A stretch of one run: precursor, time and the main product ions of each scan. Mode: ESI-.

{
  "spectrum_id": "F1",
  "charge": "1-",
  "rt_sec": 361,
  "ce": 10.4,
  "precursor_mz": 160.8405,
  "m_z": [117.9924, 120.9381, 120.9608, 143.8662, 144.8956, 160.8379],
  "int": [123, 432, 33, 195, 266, 999]
}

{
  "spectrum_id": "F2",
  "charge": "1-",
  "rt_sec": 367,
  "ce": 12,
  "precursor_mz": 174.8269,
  "m_z": [101.0074, 117.0033, 130.9655, 174.8301],
  "int": [270, 98, 999, 648]
}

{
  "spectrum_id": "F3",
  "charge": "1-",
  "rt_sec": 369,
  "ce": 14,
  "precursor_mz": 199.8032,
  "m_z": [114.9379, 155.9981, 162.8038, 162.8375, 164.8355, 165.8337, 166.8338, 199.8069],
  "int": [48, 73, 108, 590, 999, 64, 190, 102]
}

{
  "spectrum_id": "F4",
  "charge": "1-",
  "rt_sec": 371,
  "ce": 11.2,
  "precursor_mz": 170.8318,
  "m_z": [123.0222, 170.8316],
  "int": [999, 980]
}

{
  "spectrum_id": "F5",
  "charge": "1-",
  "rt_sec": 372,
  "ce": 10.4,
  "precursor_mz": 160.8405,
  "m_z": [118.0300, 120.9323, 129.8632, 160.8402],
  "int": [237, 166, 180, 999]
}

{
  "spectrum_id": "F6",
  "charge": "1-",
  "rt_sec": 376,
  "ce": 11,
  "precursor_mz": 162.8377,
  "m_z": [120.9187, 121.0232, 162.8380],
  "int": [271, 194, 999]
}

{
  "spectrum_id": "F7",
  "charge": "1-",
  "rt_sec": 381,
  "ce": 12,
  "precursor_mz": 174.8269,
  "m_z": [104.9934, 130.9431, 130.9639, 132.9712, 148.9939, 150.1744, 174.8296],
  "int": [284, 866, 999, 313, 234, 113, 807]
}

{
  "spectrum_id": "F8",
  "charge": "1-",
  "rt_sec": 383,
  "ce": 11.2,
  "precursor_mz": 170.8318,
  "m_z": [134.8478, 170.8334],
  "int": [157, 999]
}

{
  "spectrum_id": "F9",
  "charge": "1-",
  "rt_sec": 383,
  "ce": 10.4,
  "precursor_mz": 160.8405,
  "m_z": [120.9302, 160.8433],
  "int": [281, 999]
}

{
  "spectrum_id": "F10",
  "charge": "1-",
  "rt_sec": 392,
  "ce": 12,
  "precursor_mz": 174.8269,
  "m_z": [117.0033, 121.0185, 129.0377, 130.9441, 130.9650, 132.9672, 145.0296, 146.9582, 174.8291],
  "int": [115, 223, 35, 214, 354, 249, 101, 162, 999]
}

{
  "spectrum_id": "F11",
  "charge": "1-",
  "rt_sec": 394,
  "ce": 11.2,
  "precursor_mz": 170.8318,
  "m_z": [100.0056, 146.9609, 170.8328],
  "int": [473, 364, 999]
}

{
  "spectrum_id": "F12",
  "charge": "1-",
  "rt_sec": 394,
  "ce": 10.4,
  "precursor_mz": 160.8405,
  "m_z": [118.0035, 118.0300, 129.8380, 160.8410],
  "int": [44, 56, 73, 999]
}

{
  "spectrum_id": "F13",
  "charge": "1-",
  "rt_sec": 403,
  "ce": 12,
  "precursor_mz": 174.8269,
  "m_z": [113.0152, 130.9397, 130.9660, 132.0031, 132.9826, 144.8871, 146.9480, 146.9607, 174.8279],
  "int": [441, 455, 907, 209, 86, 100, 116, 100, 999]
}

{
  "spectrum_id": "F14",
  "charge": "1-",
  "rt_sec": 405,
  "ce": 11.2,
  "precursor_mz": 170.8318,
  "m_z": [126.8752, 132.9114, 136.9341],
  "int": [999, 634, 684]
}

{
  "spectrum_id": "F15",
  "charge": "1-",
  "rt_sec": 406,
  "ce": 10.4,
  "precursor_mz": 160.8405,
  "m_z": [118.0304, 119.0131, 121.8998, 135.0269, 160.8389],
  "int": [210, 86, 21, 84, 999]
}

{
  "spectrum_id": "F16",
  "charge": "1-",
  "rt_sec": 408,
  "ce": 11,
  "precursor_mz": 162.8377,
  "m_z": [120.9384, 144.8913, 162.8393],
  "int": [477, 192, 999]
}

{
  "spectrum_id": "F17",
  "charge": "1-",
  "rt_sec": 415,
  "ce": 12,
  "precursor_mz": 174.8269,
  "m_z": [117.0034, 130.9595, 131.9536, 143.0191, 146.9649, 148.0173, 160.8185, 174.8282],
  "int": [35, 296, 198, 74, 77, 204, 86, 999]
}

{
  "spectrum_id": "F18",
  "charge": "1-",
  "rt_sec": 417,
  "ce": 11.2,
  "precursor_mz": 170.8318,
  "m_z": [128.8533, 152.9845, 170.8344],
  "int": [330, 587, 999]
}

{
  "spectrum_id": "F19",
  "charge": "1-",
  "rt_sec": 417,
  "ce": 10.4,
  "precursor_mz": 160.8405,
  "m_z": [113.3635, 160.8408],
  "int": [37, 999]
}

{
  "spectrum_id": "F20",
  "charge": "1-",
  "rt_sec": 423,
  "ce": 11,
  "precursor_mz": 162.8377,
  "m_z": [120.9086, 120.9254, 122.9488, 162.8398],
  "int": [160, 183, 40, 999]
}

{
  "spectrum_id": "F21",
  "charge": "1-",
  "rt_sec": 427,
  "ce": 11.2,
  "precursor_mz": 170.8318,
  "m_z": [101.0039, 130.9661, 134.8664, 136.9380, 154.9394, 170.8313],
  "int": [43, 51, 163, 87, 97, 999]
}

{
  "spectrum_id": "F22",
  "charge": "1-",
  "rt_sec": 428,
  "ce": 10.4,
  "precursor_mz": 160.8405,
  "m_z": [109.8068, 119.0118, 160.8389],
  "int": [88, 45, 999]
}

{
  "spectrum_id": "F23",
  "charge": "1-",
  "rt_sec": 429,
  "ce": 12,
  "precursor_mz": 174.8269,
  "m_z": [100.9972, 101.0911, 102.9766, 119.0045, 130.9557, 132.9641, 143.8710, 158.0335, 158.9023, 161.0523, 174.8275],
  "int": [64, 54, 284, 104, 155, 174, 80, 102, 142, 226, 999]
}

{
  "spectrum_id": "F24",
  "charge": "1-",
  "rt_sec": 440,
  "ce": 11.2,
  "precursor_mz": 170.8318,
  "m_z": [104.9975, 115.0415, 144.0417, 170.8322],
  "int": [154, 69, 163, 999]
}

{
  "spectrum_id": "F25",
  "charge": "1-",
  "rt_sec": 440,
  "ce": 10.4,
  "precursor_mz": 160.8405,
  "m_z": [120.9378, 141.7854, 143.0075, 160.8392],
  "int": [137, 44, 789, 999]
}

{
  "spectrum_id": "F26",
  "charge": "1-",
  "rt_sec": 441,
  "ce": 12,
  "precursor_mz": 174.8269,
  "m_z": [117.0031, 121.0123, 125.9866, 130.9513, 130.9644, 132.0333, 132.9712, 132.9951, 174.8282],
  "int": [377, 205, 81, 628, 857, 237, 303, 320, 999]
}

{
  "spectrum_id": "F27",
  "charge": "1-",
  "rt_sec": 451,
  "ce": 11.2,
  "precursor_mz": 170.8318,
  "m_z": [119.0064, 154.9213, 154.9330, 170.8315],
  "int": [49, 128, 68, 999]
}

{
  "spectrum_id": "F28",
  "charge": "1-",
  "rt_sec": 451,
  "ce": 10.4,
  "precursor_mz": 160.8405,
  "m_z": [144.8829, 160.8408],
  "int": [177, 999]
}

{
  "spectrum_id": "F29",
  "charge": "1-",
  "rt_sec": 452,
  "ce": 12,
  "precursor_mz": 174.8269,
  "m_z": [117.9713, 121.0259, 127.0205, 130.9682, 131.1672, 132.9398],
  "int": [365, 380, 243, 999, 69, 413]
}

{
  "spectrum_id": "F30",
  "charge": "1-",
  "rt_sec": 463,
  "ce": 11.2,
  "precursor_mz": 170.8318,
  "m_z": [101.0043, 128.9942, 136.9074, 170.8331],
  "int": [145, 163, 104, 999]
}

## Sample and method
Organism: Homo sapiens
MS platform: Agilent 6550 QTOF
This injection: method: HILIC negative mode; material: follicular fluid; fertility status: Control; sample source: Follicular fluid
Study: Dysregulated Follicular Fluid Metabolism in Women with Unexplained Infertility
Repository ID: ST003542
